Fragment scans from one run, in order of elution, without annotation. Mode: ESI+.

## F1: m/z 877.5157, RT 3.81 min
86.095, int 100.0; 128.070, int 46.4; 136.075, int 45.8; 186.086, int 51.4; 221.139, int 43.0; 235.092, int 50.9; 286.144, int 72.7; 357.181, int 43.0; 470.299, int 48.6; 688.870, int 50.3; 721.327, int 52.5; 874.439, int 57.5; 874.552, int 56.5; 875.371, int 46.9

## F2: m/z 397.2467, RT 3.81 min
136.077, int 6.4; 147.112, int 7.4; 176.045, int 6.0; 185.103, int 5.5; 196.972, int 6.2; 213.051, int 5.5; 249.112, int 5.8; 255.090, int 6.7; 297.048, int 6.5; 309.102, int 5.7; 377.210, int 8.0; 379.225, int 14.0; 380.232, int 5.7; 395.222, int 100.0

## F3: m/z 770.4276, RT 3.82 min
70.065, int 39.7; 86.060, int 41.9; 86.098, int 100.0; 129.100, int 42.3; 227.171, int 50.9; 254.113, int 38.1; 355.167, int 36.8; 395.226, int 65.0; 397.237, int 56.0; 466.216, int 35.5; 509.578, int 39.7; 640.741, int 41.0; 767.375, int 38.1; 768.317, int 38.9

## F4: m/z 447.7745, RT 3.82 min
87.043, int 30.4; 89.061, int 66.7; 120.083, int 37.8; 133.086, int 95.2; 166.092, int 53.5; 179.006, int 32.1; 197.015, int 34.9; 235.130, int 31.1; 249.080, int 49.0; 263.069, int 31.4; 281.105, int 52.2; 433.298, int 100.0; 445.213, int 37.2; 446.216, int 57.4

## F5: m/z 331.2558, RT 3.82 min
104.984, int 5.8; 118.998, int 14.7; 121.014, int 100.0; 122.014, int 13.9; 123.011, int 8.6; 137.009, int 51.8; 138.009, int 6.0; 139.006, int 5.6; 153.004, int 33.4; 154.004, int 4.8; 155.018, int 8.7; 171.015, int 19.9; 172.013, int 3.5; 205.109, int 4.2

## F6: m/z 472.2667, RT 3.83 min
89.061, int 49.7; 121.013, int 16.4; 133.087, int 29.5; 144.079, int 33.3; 166.092, int 23.5; 177.113, int 15.5; 205.109, int 22.1; 289.205, int 40.0; 290.204, int 26.7; 307.211, int 67.1; 308.215, int 16.9; 469.250, int 100.0; 469.751, int 57.6; 470.249, int 27.9

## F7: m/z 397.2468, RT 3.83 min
115.957, int 12.7; 123.084, int 5.4; 161.048, int 7.1; 237.135, int 9.1; 261.028, int 8.1; 261.110, int 5.9; 267.046, int 5.7; 295.109, int 8.3; 297.050, int 7.2; 323.184, int 5.4; 377.212, int 7.3; 379.231, int 16.9; 379.313, int 6.1; 395.222, int 100.0

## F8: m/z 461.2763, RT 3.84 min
80.055, int 14.7; 89.060, int 100.0; 131.073, int 14.7; 133.086, int 81.4; 134.093, int 13.1; 144.078, int 46.1; 146.093, int 12.9; 155.100, int 12.4; 166.091, int 38.3; 177.113, int 70.3; 188.107, int 16.0; 199.124, int 13.4; 221.139, int 42.3; 230.086, int 17.6

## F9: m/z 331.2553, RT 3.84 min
104.983, int 7.5; 118.999, int 21.5; 121.014, int 100.0; 122.014, int 11.4; 122.994, int 6.7; 123.011, int 10.5; 137.009, int 66.5; 138.009, int 10.2; 139.006, int 4.8; 153.004, int 30.2; 154.004, int 4.7; 155.019, int 12.0; 171.015, int 15.6; 172.015, int 4.0

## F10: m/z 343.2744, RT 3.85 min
88.990, int 44.5; 97.995, int 46.7; 107.001, int 58.9; 114.998, int 28.4; 116.006, int 100.0; 116.968, int 30.4; 124.003, int 57.8; 131.037, int 39.9; 149.049, int 46.7; 158.053, int 91.9; 167.057, int 28.8; 182.089, int 30.2; 191.095, int 36.3; 200.100, int 57.4

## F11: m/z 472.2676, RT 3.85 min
89.060, int 37.8; 133.087, int 27.6; 166.090, int 44.0; 177.115, int 27.4; 188.102, int 16.7; 224.121, int 17.6; 289.206, int 46.8; 290.208, int 17.7; 307.215, int 100.0; 308.215, int 39.3; 433.297, int 19.7; 469.250, int 57.0; 469.752, int 40.7; 470.258, int 22.9

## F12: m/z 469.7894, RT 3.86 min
133.085, int 32.7; 144.077, int 28.8; 166.089, int 16.6; 205.108, int 14.6; 223.113, int 12.4; 239.117, int 16.7; 289.200, int 38.8; 307.213, int 100.0; 308.215, int 36.4; 309.212, int 14.8; 409.135, int 14.3; 427.145, int 20.5; 433.297, int 13.4; 445.152, int 14.8

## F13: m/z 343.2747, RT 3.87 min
105.993, int 27.9; 107.001, int 67.8; 114.998, int 32.2; 116.005, int 90.2; 124.004, int 54.3; 125.011, int 29.8; 131.036, int 46.3; 140.042, int 37.8; 149.047, int 51.9; 158.053, int 100.0; 173.086, int 43.2; 182.089, int 39.8; 191.095, int 41.4; 200.100, int 89.8

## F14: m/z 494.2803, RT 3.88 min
89.061, int 57.8; 133.086, int 44.6; 144.079, int 63.5; 166.092, int 52.9; 188.104, int 21.8; 213.142, int 38.5; 221.137, int 19.1; 491.261, int 100.0; 491.762, int 46.9; 492.266, int 36.9

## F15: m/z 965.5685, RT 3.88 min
89.063, int 52.7; 177.108, int 61.0; 316.177, int 55.1; 944.560, int 62.9; 961.596, int 100.0; 962.600, int 70.2

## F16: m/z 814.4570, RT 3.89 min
70.065, int 48.0; 86.097, int 100.0; 120.081, int 76.7; 126.055, int 38.1; 129.103, int 60.4; 136.080, int 46.0; 169.134, int 41.1; 186.082, int 57.9; 215.145, int 46.5; 231.108, int 54.4; 244.100, int 48.5; 515.788, int 41.1; 529.320, int 39.6; 653.264, int 40.1

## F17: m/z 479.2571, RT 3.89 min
89.061, int 87.1; 90.064, int 10.4; 102.069, int 13.4; 120.081, int 10.4; 124.081, int 12.4; 133.086, int 100.0; 144.076, int 18.4; 155.100, int 17.2; 166.091, int 18.6; 175.097, int 11.1; 177.114, int 19.4; 213.146, int 20.0; 221.138, int 16.0; 477.209, int 13.9

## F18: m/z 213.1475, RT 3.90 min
67.996, int 6.4; 69.045, int 18.0; 95.007, int 100.0; 96.008, int 8.5; 97.004, int 5.4; 100.022, int 8.8; 111.039, int 81.0; 112.040, int 5.5; 113.018, int 68.4; 114.018, int 5.2; 127.033, int 9.7; 129.049, int 62.7; 131.028, int 5.2; 145.044, int 7.8

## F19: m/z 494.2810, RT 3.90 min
89.061, int 50.6; 133.087, int 53.2; 144.077, int 94.8; 166.092, int 46.2; 177.115, int 45.0; 188.107, int 41.0; 213.144, int 54.6; 265.180, int 28.4; 491.265, int 100.0; 491.765, int 57.0

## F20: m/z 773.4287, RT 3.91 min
86.097, int 96.9; 136.077, int 100.0; 147.080, int 50.2; 187.114, int 45.1; 213.127, int 46.2; 225.099, int 46.7; 234.106, int 47.2; 300.185, int 45.6; 397.243, int 74.3; 533.269, int 48.7; 591.321, int 56.9; 655.852, int 42.5; 759.352, int 55.4; 770.422, int 64.6

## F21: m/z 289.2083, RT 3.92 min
75.027, int 9.1; 104.983, int 16.4; 118.999, int 36.1; 120.000, int 5.3; 121.015, int 100.0; 122.015, int 11.6; 122.994, int 11.8; 123.012, int 5.1; 137.010, int 71.9; 138.010, int 8.2; 138.989, int 7.2; 153.005, int 32.2; 155.020, int 13.3; 171.016, int 18.2

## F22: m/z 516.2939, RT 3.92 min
89.061, int 61.7; 133.087, int 100.0; 144.080, int 46.5; 166.093, int 63.0; 177.114, int 50.0; 188.106, int 66.1; 495.279, int 32.1; 513.278, int 93.6; 513.776, int 54.7; 514.288, int 43.2

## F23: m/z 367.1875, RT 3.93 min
121.015, int 27.2; 178.967, int 87.3; 179.003, int 22.9; 180.981, int 38.3; 182.962, int 31.8; 194.962, int 20.5; 194.998, int 16.7; 196.977, int 100.0; 198.992, int 20.6; 200.972, int 22.9; 212.972, int 23.0; 214.988, int 92.6; 216.969, int 21.6; 230.983, int 32.6

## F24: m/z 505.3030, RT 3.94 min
89.062, int 53.2; 120.081, int 7.7; 133.088, int 100.0; 144.079, int 42.7; 146.099, int 8.6; 155.102, int 10.6; 166.090, int 40.0; 177.113, int 68.9; 188.104, int 12.3; 221.138, int 13.6; 263.076, int 32.7; 265.170, int 7.3; 419.227, int 7.6; 502.268, int 9.8

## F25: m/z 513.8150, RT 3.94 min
89.061, int 41.3; 133.087, int 65.6; 144.079, int 64.5; 166.091, int 35.2; 177.113, int 17.3; 188.107, int 19.7; 210.118, int 15.9; 329.065, int 14.6; 347.078, int 14.6; 361.098, int 15.6; 431.172, int 21.8; 495.284, int 36.2; 511.207, int 43.0; 512.252, int 100.0

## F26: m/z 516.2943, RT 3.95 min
89.060, int 39.0; 133.088, int 100.0; 144.078, int 79.2; 166.090, int 50.1; 177.113, int 29.1; 178.118, int 25.2; 330.068, int 24.5; 347.076, int 39.0; 479.249, int 24.7; 495.267, int 42.5; 497.278, int 35.1; 513.290, int 85.3; 513.782, int 60.4; 514.286, int 70.7

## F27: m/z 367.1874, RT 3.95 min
121.014, int 26.8; 178.966, int 96.4; 179.004, int 23.6; 179.966, int 17.0; 180.982, int 42.1; 182.961, int 35.3; 194.961, int 21.5; 196.978, int 100.0; 197.978, int 16.7; 200.971, int 27.5; 212.972, int 26.7; 214.989, int 93.9; 216.969, int 18.0; 230.983, int 30.1

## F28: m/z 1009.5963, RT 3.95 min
101.072, int 91.6; 133.086, int 75.9; 168.067, int 94.4; 204.091, int 100.0; 302.139, int 61.1; 354.112, int 65.8; 816.372, int 64.8; 951.987, int 75.0; 997.341, int 62.0; 998.095, int 63.9; 1005.662, int 79.6; 1006.504, int 97.2; 1006.654, int 82.4; 1007.595, int 64.8

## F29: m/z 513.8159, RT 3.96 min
89.061, int 100.0; 124.082, int 35.1; 133.086, int 77.5; 144.079, int 39.3; 177.114, int 57.7; 325.073, int 34.6; 343.082, int 33.9; 347.083, int 51.5; 431.168, int 39.5; 445.184, int 34.6; 493.281, int 49.5; 495.276, int 76.8; 511.200, int 55.9; 512.259, int 43.3

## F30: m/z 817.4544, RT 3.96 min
86.096, int 14.1; 110.074, int 6.9; 120.081, int 9.8; 129.105, int 4.5; 187.109, int 5.4; 204.087, int 5.2; 224.100, int 4.7; 231.099, int 6.5; 487.182, int 5.3; 489.224, int 4.7; 638.292, int 5.7; 805.028, int 4.7; 815.421, int 5.9; 817.446, int 100.0

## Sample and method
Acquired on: maXis
Run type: blank
Data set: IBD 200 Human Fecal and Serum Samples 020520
